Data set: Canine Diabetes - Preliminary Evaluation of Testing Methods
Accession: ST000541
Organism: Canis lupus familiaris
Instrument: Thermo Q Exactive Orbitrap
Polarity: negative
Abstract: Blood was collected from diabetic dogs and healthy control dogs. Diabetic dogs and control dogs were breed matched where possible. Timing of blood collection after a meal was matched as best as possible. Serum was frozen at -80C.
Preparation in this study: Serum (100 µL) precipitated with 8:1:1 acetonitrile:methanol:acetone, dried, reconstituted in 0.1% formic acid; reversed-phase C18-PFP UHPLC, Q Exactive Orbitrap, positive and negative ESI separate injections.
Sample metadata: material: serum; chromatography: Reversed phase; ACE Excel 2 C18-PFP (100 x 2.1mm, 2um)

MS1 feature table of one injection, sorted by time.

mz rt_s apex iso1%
120.0317 3 4.3e5 -
108.0203 3 2.5e5 -
126.0313 3 2.0e5 -
124.0154 3 1.0e5 -
126.9052 3 9.6e4 -
93.0203 3 6.0e5 -
178.8153 3 3.6e5 -
119.0364 3 3.6e5 -
176.8173 3 2.4e5 -
165.0411 3 2.4e5 -
167.9034 3 2.2e5 -
203.9377 3 2.1e5 -
84.9902 3 2.1e5 -
148.0517 3 1.9e5 -
134.0473 3 1.9e5 -
120.0568 3 1.8e5 -
80.9164 3 1.7e5 -
132.0568 3 1.6e5 -
162.9824 3 1.4e5 -
171.0676 3 1.2e5 -
159.0676 3 1.1e5 -
186.0785 3 8.1e4 -
94.0044 3 7.8e4 -
150.0671 3 6.9e4 -
123.9022 4 6.0e5 -
136.9099 4 5.4e5 -
238.9317 4 4.6e5 -
109.0407 4 4.0e5 -
84.9508 4 3.7e5 -
125.9000 4 3.5e5 -
306.9191 4 2.5e5 -
149.9945 4 2.0e5 -
110.0360 4 1.9e5 -
163.0626 4 1.8e5 -
175.0625 4 1.0e5 -
123.0565 4 9.6e4 -
90.0094 4 8.2e4 -
374.9069 4 7.3e4 -
308.9160 4 6.9e4 -
114.9340 4 5.3e5 -
830.5920 4 5.2e5 53
115.9208 4 5.1e5 -
316.9478 4 3.6e5 -
118.9270 4 2.6e5 -
109.9860 4 2.2e5 -
99.9256 4 2.2e5 -
148.9188 4 1.8e5 -
216.8535 4 1.6e5 -
129.9758 4 1.5e5 -
384.9353 4 1.2e5 -
114.9898 4 1.1e5 -
252.9035 4 1.0e5 -
318.8728 4 8.6e4 -
141.9237 4 8.0e4 -
138.8906 4 8.0e4 -
242.9434 4 5.9e5 -
326.9033 4 5.0e5 -
146.9234 4 4.4e5 -
394.8908 4 3.4e5 -
178.9777 4 3.2e5 -
102.9488 4 2.9e5 -
240.9109 4 2.6e5 -
308.8639 4 2.4e5 -
177.9000 4 2.4e5 -
310.9311 4 2.1e5 -
143.9237 4 2.1e5 -
194.9242 4 2.0e5 -
121.0296 4 1.9e5 -
128.9597 4 1.7e5 -
260.9161 4 1.6e5 -
133.9102 4 1.6e5 -
167.8713 4 1.4e5 -
328.9039 4 1.3e5 -
140.9861 4 1.3e5 -
255.9162 4 1.3e5 -
336.8587 4 1.1e5 -
378.9184 4 9.7e4 -
113.9808 4 9.7e4 -
150.9829 4 9.1e4 -
145.9419 4 9.0e4 -
213.0552 4 7.4e4 -
169.8681 4 7.4e4 -
377.0049 4 7.3e4 -
277.0114 4 7.3e4 -
102.9332 4 7.1e4 -
232.9145 4 7.1e4 -
257.9186 4 7.0e4 -
143.9390 4 6.2e5 -
231.9314 4 3.3e5 13
125.0357 4 2.9e5 -
152.9785 4 2.7e5 -
136.0517 4 2.7e5 -
107.0250 4 2.5e5 -
111.0200 4 2.3e5 -
141.0307 4 2.1e5 -
164.9569 4 2.1e5 -
140.0467 4 1.8e5 -
152.0466 4 1.7e5 -
123.0201 4 1.6e5 -
320.8872 4 1.5e5 -
